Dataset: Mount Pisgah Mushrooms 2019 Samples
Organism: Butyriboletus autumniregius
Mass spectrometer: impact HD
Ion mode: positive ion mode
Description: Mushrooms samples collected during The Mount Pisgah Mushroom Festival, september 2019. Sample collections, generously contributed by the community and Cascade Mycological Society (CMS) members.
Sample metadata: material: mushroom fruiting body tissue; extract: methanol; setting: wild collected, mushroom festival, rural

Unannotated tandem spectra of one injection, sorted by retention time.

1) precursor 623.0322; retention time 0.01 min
High: 477.9853 540.0041 558.0161 623.0319. Mid: 289.9316 331.9434 351.9507 393.9631 413.9700 415.9667 455.9816 457.9801 475.9905 541.0090. Low: 333.9391 478.9834.

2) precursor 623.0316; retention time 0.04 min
High: 477.9851 540.0031 558.0156 623.0318. Mid: 331.9413 351.9489 393.9628 413.9697 415.9661 455.9814 457.9789 475.9900 541.0063. Low: 289.9312 353.9446.

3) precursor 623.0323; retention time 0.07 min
High: 477.9857 540.0035 558.0145 623.0312. Mid: 289.9312 331.9427 351.9486 393.9634 413.9700 415.9664 455.9832 457.9794 475.9883 541.0071. Low: 287.9357 291.9265.

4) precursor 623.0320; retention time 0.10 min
High: 477.9847 540.0042 558.0129 623.0324. Mid: 289.9313 331.9418 351.9496 393.9637 413.9687 415.9664 455.9830 475.9887 541.0060. Low: 290.9143 395.9575 457.9780.

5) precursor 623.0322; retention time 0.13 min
High: 477.9845 540.0043 558.0150 623.0322. Mid: 331.9424 351.9491 393.9627 413.9695 415.9661 455.9811 457.9797 475.9889 541.0057. Low: 289.9308 478.9790.

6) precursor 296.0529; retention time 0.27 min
High: 86.0664 104.0792 161.9734 236.9749. Mid: 117.9787 236.1318 296.0518. Low: 105.0813 112.8694 114.8655 163.9710.

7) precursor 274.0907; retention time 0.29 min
High: 127.0067 171.0366 187.0161. Mid: 90.0252 189.0151 230.1139 274.0907. Low: 111.0288 124.9910 153.0246 169.0212 188.0201.

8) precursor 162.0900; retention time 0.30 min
High: 84.9983 102.0632 103.0110 162.0899. Low: 84.0148 86.0003 98.0302 100.0484 103.0342 104.0136 118.0587.

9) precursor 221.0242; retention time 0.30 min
High: 84.0503 96.0151 102.0265 126.0291 138.0305 144.0421 176.1060. Mid: 84.0132 87.0137 98.0316 104.0792 109.0014 118.0608 127.0103 130.0596 139.0369 158.0596 162.0323. Low: 70.0320 81.9980 84.9966 85.0545 86.0308 87.9913 96.9994 97.0221 102.0642 114.0284 116.0419 127.0271 130.0243 132.0606 163.0401 178.0669 204.0459.

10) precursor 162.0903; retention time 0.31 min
High: 84.9986 102.0635 103.0110 162.0903. Mid: 84.0140. Low: 88.0099 98.0313 100.0486 103.0663 104.0128 114.0627.

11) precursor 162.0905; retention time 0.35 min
High: 84.0144 84.9986 102.0632 103.0121 162.0901. Mid: 70.0333 82.0350 85.0343 88.0089 98.0329 103.0662 104.0150. Low: 72.9984 81.9967 84.0521 85.0537 86.0315 87.0132 95.0205 97.0536 99.0140 105.0161 116.0449 118.0623 119.0239 127.9893 133.0517 144.0425 160.0662 160.1134.

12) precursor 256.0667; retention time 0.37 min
High: 124.0137. Mid: 104.0796 112.0232 123.0300 124.9745 125.0174 184.0533. Low: 86.0666 130.0250.

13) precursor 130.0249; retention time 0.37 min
High: 70.0330 84.0143 86.0668. Mid: 69.0359 85.0187. Low: 71.0358 84.0513 87.0693.

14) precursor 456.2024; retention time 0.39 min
High: 230.1222 258.1188 276.1304. Mid: 86.0666 127.0130 132.0773 136.0378 143.0344 210.0948 212.1102 231.1252 248.1339 259.1222 268.0899 277.1342. Low: 84.9985 96.9998 161.0467 184.0698 392.1835 420.1790.

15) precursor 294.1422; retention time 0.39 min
High: 161.0461 212.1103 230.1221 258.1187 276.1304. Mid: 86.0665 87.0019 88.0096 98.0682 112.0122 127.0135 128.0820 132.0770 143.0338 168.0802 210.0945 231.1252. Low: 96.9998 144.0779 156.0428 164.0850 170.0967 194.0979 248.1340 259.1223.

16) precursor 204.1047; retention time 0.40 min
High: 84.9984 111.0288. Mid: 84.0141 84.0503 86.0670 96.0163 129.0515 138.0311 139.0258 144.0418 144.0782. Low: 86.0009 126.0290 128.0462 138.0678 145.0247 147.0676.

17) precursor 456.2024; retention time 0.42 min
High: 230.1221 258.1187 276.1304. Mid: 86.0664 127.0131 132.0771 136.0374 210.0946 212.1105 231.1252 248.1341 259.1221 268.0901 277.1335. Low: 96.9999 143.0340 145.0261 161.0460 164.0852 184.0700 392.1829.

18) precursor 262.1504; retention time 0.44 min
High: 84.9985 262.1501. Mid: 103.0113 144.0783 159.0434 200.1094 203.0723. Low: 86.0022 86.0663 101.0318 145.0259 182.0970.

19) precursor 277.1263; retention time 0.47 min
High: 70.0329 83.0187 86.0303 101.0317 111.0168 114.0282 116.0444 131.0567 132.0410. Mid: 84.9983 85.0461 86.0666 97.0007 125.9992 129.0297 149.0687 185.0783 230.1220. Low: 68.0162 84.0141 98.0317 102.0330 112.0161 113.0444 115.0312 117.0472 127.0076 132.0752 140.0472 158.0589 161.0463 177.0803 181.0228 212.1104 258.1179 277.1232.

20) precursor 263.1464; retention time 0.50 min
High: 70.0332 84.9985 86.0303 114.0282 116.0441 131.0569. Mid: 97.0367 103.0106 121.0028 132.0404 144.0784 149.0691 159.0427. Low: 69.0374 73.0336 79.0235 85.0461 86.0018 96.0153 200.1099 203.0726.

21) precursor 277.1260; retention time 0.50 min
High: 70.0336 83.0194 86.0300 101.0317 111.0182 114.0288 116.0440 131.0566. Mid: 84.0125 85.0008 87.0346 91.0256 98.0304 113.0435 120.0557 125.9981 127.0059 128.0453 129.0307 132.0410 140.0445 142.0990 143.0330 149.0025 149.0689 158.0355 158.0610 161.0478 170.0544 185.0775 186.0808 214.1261 230.1236 241.0424 245.0226 269.0319.

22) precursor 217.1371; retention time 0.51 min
High: 70.0336 72.0491 86.0298 116.0437. Mid: 73.0510 83.0292 84.9976 99.0168 105.0431 114.0291 124.9931 130.0376 131.0570 144.0773 157.1106. Low: 68.0129 84.0504 98.9466 118.0558 123.0670 126.0293 130.0590 131.0255 132.0435 145.0685 149.0698 156.0754 159.0578 188.9911 200.0481 215.1261.

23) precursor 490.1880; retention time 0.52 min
High: 264.1088 292.1053 310.1167. Mid: 120.0547 132.0563 143.0342 166.0647 244.0815 246.0970 265.1119 293.1086 311.1196. Low: 84.9983 96.9999 127.0131 161.0461 178.0660 198.0719 282.1199.

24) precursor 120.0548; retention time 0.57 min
High: 77.0077 91.0249 95.0207 103.0264 105.0165. Mid: 78.0104 92.0293 102.0180 104.0294 118.0385 120.0552. Low: 93.0412.

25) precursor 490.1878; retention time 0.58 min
High: 264.1092 292.1051 310.1162. Mid: 96.9995 120.0547 127.0124 132.0562 143.0338 166.0641 178.0658 244.0802 246.0969 293.1090 311.1204. Low: 84.9982 145.0259 198.0739 265.1118 282.1213 472.1778.

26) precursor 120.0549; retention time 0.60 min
High: 77.0076 91.0253 95.0205 103.0264 105.0170. Mid: 78.0107 102.0174 104.0292 118.0385 120.0545. Low: 65.0079.

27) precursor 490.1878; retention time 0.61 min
High: 264.1094 292.1049 310.1158. Mid: 96.9993 120.0548 127.0092 132.0569 145.0260 166.0646 242.0855 244.0813 246.0959 265.1110 293.1072 311.1190. Low: 84.9993 178.0641 185.0756 186.0810 198.0731 228.0833 282.1216 426.1692 454.1636 472.1750.

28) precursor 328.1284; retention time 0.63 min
High: 120.0547 132.0558 161.0457 166.0647 246.0968 264.1087 292.1048 310.1162. Mid: 87.0019 91.0247 96.9997 103.0261 105.0417 112.0123 121.0588 127.0135 130.0403 131.0241 133.0591 134.0716 143.0340 144.0572 156.0589 162.0690 171.0585 174.0702 178.0655 186.0714 198.0725 202.0677 204.0824 228.0849 244.0811 265.1121 293.1087. Low: 84.9984.

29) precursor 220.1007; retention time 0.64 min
High: 90.0252 95.0205 97.9950 124.0499 142.0621 184.0771. Mid: 67.0212 69.9961 85.0352 86.0659 96.0522 103.0467 113.0332 116.0067 160.0741 166.0643 202.0879 220.1004. Low: 72.0129 81.0267 83.0189 112.0488 125.0530 130.0415 132.0773 156.0788.

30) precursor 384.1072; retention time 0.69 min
High: 162.0556 252.0573. Mid: 136.0369 188.0371 192.0321 206.0485 234.0456 253.0599. Low: 384.1064.

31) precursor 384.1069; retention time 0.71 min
High: 162.0553 252.0573. Mid: 136.0369 188.0367 192.0320 206.0489 234.0462 253.0605.

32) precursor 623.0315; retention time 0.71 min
High: 477.9849 540.0042 558.0141 623.0310. Mid: 289.9313 331.9427 351.9492 393.9624 413.9702 415.9676 455.9827 457.9781 475.9889 541.0052. Low: 290.9160 559.0167.

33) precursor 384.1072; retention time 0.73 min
High: 162.0553 252.0575. Mid: 136.0374 188.0370 192.0324 206.0489 234.0455 253.0603. Low: 384.1073.

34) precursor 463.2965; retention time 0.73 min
High: 173.0602 232.1380. Mid: 84.9985 233.1414. Low: 144.0792.

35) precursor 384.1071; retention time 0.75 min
High: 162.0553 252.0575. Mid: 136.0376 188.0365 192.0323 206.0485 234.0460 253.0602.

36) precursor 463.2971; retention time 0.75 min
High: 232.1377. Mid: 84.9981 173.0595 233.1402.

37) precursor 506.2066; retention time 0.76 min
High: 259.0953 462.2149 463.2163. Mid: 127.0074 147.0350 156.0355 184.0719 185.0771 186.0855 218.0597 229.0851 332.1469 403.1401 464.2134. Low: 144.0338 145.0195 157.0200 188.0117 217.0516 260.1002 273.0688 506.2110.

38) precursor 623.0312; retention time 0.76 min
High: 477.9840 540.0029 558.0143 623.0317. Mid: 331.9445 393.9635 413.9703 415.9641 455.9822 475.9889 541.0066. Low: 351.9507 457.9797.

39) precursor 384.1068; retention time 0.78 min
High: 162.0565 252.0575. Mid: 136.0373 188.0368 192.0327 206.0489 234.0466 253.0596. Low: 220.0993 235.0506.

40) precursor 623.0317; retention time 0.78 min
High: 477.9846 540.0032 558.0140 623.0313. Mid: 331.9431 351.9492 393.9620 413.9692 415.9659 455.9804 475.9895 541.0065. Low: 289.9342 291.9275 353.9469 457.9771 478.9866.
